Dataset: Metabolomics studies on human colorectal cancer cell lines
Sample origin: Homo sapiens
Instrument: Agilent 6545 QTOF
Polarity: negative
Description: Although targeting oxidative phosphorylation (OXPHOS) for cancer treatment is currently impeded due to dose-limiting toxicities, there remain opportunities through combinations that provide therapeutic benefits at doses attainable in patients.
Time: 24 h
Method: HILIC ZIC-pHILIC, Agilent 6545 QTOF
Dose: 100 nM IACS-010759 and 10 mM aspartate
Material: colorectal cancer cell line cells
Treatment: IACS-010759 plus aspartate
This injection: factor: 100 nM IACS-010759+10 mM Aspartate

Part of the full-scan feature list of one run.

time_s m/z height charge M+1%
1726 743.798 3.6e3 - -
1726 100.934 8.7e3 - -
1726 115.934 7.6e3 - -
1726 178.910 6.7e3 - -
1726 132.923 6.5e3 - -
1726 241.964 5.7e3 - -
1726 210.901 4.8e3 - -
1726 100.946 4.7e3 - -
1726 137.954 4.4e3 - -
1726 288.877 4.2e3 - -
1726 483.882 4.0e3 - -
1726 178.926 3.5e3 - -
1727 302.928 6.5e3 - -
1727 251.030 6.4e3 - -
1727 242.979 6.2e3 - -
1727 132.938 3.5e3 - -
1727 302.948 3.3e3 - -
1727 265.154 2.5e3 - -
1728 1047.902 7.1e3 - -
1728 343.057 3.2e3 - -
1728 98.957 2.1e3 - -
1728 248.079 3.6e3 - -
1728 541.473 3.5e3 - -
1728 238.127 2.7e3 - -
1729 164.003 2.9e3 - -
1729 519.873 2.8e3 - -
1729 86.012 2.7e3 - -
1729 544.872 2.0e3 - -
1731 344.060 3.4e3 - -
1731 335.058 2.2e3 - -
1731 302.949 2.2e3 - -
1732 139.938 2.1e3 - -
1732 440.895 5.5e3 - -
1732 306.075 3.0e3 - -
1732 594.988 1.9e3 - -
1734 189.033 3.2e3 - -
1734 327.182 2.3e3 - -
1734 606.016 2.0e3 - -
1735 328.944 2.4e3 - -
1735 239.159 2.3e3 - -
1736 165.018 5.8e3 - -
1736 79.969 2.3e3 - -
1736 223.189 2.0e3 - -
1737 166.054 4.5e3 - -
1737 486.134 3.0e3 - -
1737 174.957 2.8e3 - -
1737 347.125 2.2e3 - -
1737 430.971 2.7e3 - -
1737 166.070 2.2e3 - -
1738 485.157 3.9e3 - -
1738 111.013 2.8e3 - -
1738 500.150 2.5e3 - -
1738 538.957 2.0e3 - -
1739 247.456 6.5e3 - -
1739 184.938 4.0e3 - -
1739 560.898 3.3e3 - -
1739 331.000 3.3e3 - -
1739 335.036 2.6e3 - -
1739 298.156 1.9e3 - -
1739 111.000 5.0e3 - -
1739 394.997 4.1e3 - -
1739 162.956 3.1e3 - -
1739 164.003 2.0e3 - -
1739 338.993 2.0e3 - -
1740 528.040 6.0e3 - -
1740 398.063 2.9e3 - -
1740 488.959 2.3e3 - -
1740 332.924 2.1e3 - -
1740 131.007 2.1e3 - -
1740 318.887 1.9e3 - -
1741 164.051 6.2e3 - -
1741 276.044 5.0e3 - -
1741 265.149 4.1e3 - -
1741 109.942 3.9e3 - -
1741 183.012 3.3e3 - -
1741 355.078 3.3e3 - -
1741 265.167 2.6e3 - -
1741 260.921 2.2e3 - -
1741 294.982 2.2e3 - -
1741 109.956 2.1e3 - -
1741 577.818 2.0e3 - -
1741 623.820 1.9e3 - -
1742 339.221 7.6e3 - -
1742 485.132 7.4e3 - -
1742 527.066 5.6e3 - -
1742 474.866 4.9e3 - -
1742 484.903 4.2e3 - -
1742 332.903 4.1e3 - -
1742 499.174 3.7e3 - -
1742 520.847 3.4e3 - -
1742 471.116 2.8e3 - -
1742 253.527 2.7e3 - -
1742 233.923 1.9e3 - -
1742 326.050 1.9e3 - -
1743 155.989 8.1e3 - -
1743 499.148 7.8e3 - -
1743 396.886 7.4e3 - -
1743 604.014 6.9e3 1 40
1743 326.187 5.8e3 - -
1743 265.151 4.2e3 - -
1743 513.163 4.2e3 1 42
1743 156.004 4.1e3 - -
1743 310.922 3.7e3 - -
1743 376.029 2.6e3 - -
1743 100.947 2.4e3 - -
1743 178.911 2.3e3 - -
1743 501.837 2.2e3 - -
1743 163.051 2.0e3 - -
1743 121.030 4.4e3 - -
1743 413.878 2.6e3 - -
1743 561.861 2.3e3 - -
1743 132.938 2.3e3 - -
1743 233.039 2.1e3 - -
1744 274.885 2.4e3 - -
1744 345.043 1.9e3 - -
1744 360.035 1.9e3 - -
1745 483.881 2.7e3 - -
1745 364.914 2.1e3 - -
1745 335.036 3.8e3 - -
1745 283.283 2.6e3 - -
1745 302.948 2.1e3 - -
1745 99.927 2.0e3 - -
1747 630.013 2.0e3 - -
1747 268.993 2.0e3 - -
1748 208.042 4.1e3 - -
1748 209.008 2.0e3 - -
1749 670.095 4.4e3 - -
1749 254.002 2.1e3 - -
1751 444.995 4.5e3 - -
1752 605.112 1.9e3 - -
1753 694.956 3.5e3 - -
1753 235.006 2.3e3 - -
1753 326.052 2.1e3 - -
1753 308.149 2.0e3 - -
1753 794.948 2.0e3 - -
1754 527.066 4.4e3 - -
1754 480.969 2.6e3 - -
1754 594.988 2.2e3 - -
1755 328.924 5.0e3 - -
1755 121.043 2.6e3 - -
1755 469.943 2.0e3 - -
1755 418.098 4.0e3 - -
1755 238.127 2.2e3 - -
1756 208.025 8.0e3 - -
1756 344.041 7.3e3 - -
1756 268.009 4.6e3 - -
1756 344.061 4.3e3 - -
1756 268.993 2.2e3 - -
1757 294.134 2.4e3 - -
1757 343.055 1.9e3 - -
1758 380.998 2.7e3 - -
1758 419.080 1.9e3 - -
1760 247.451 5.9e3 - -
1761 337.925 4.3e3 - -
1761 269.012 2.3e3 - -
1762 391.091 3.1e3 - -
1762 312.192 2.2e3 - -
1762 426.079 2.1e3 - -
1762 137.940 2.0e3 - -
1762 485.157 2.9e3 - -
1762 135.962 2.0e3 - -
1763 436.109 6.4e3 - -
1763 416.111 2.3e3 - -
1763 209.027 1.9e3 - -
1763 433.066 1.9e3 - -
1764 451.101 1.9e3 - -
1765 726.106 2.4e3 - -
1765 191.018 2.2e3 - -
1765 388.890 1.9e3 - -
1766 267.160 2.7e3 - -
1766 326.050 2.5e3 - -
1766 247.456 6.3e3 - -
1767 560.898 4.4e3 - -
1767 472.118 2.2e3 - -
1767 265.167 2.0e3 - -
1768 347.124 2.6e3 - -
1768 604.042 2.5e3 - -
1768 406.925 3.1e3 - -
1768 331.000 2.9e3 - -
1769 250.976 4.7e3 - -
1769 272.883 2.5e3 - -
1769 194.988 2.3e3 - -
1769 232.942 2.1e3 - -
1769 451.100 1.9e3 - -
1770 171.012 2.5e3 - -
1770 276.064 2.4e3 - -
1770 238.978 2.2e3 - -
1770 407.899 1.9e3 - -
1770 298.912 1.9e3 - -
1770 144.060 2.5e3 - -
1770 268.028 2.5e3 - -
1770 342.047 2.3e3 - -
1770 259.920 2.1e3 - -
1770 313.169 2.0e3 - -
1771 396.888 2.1e3 - -
1771 137.940 1.9e3 - -
1771 414.876 1.9e3 - -
1772 344.062 3.8e3 - -
1772 485.157 2.9e3 - -
1772 617.102 2.7e3 - -
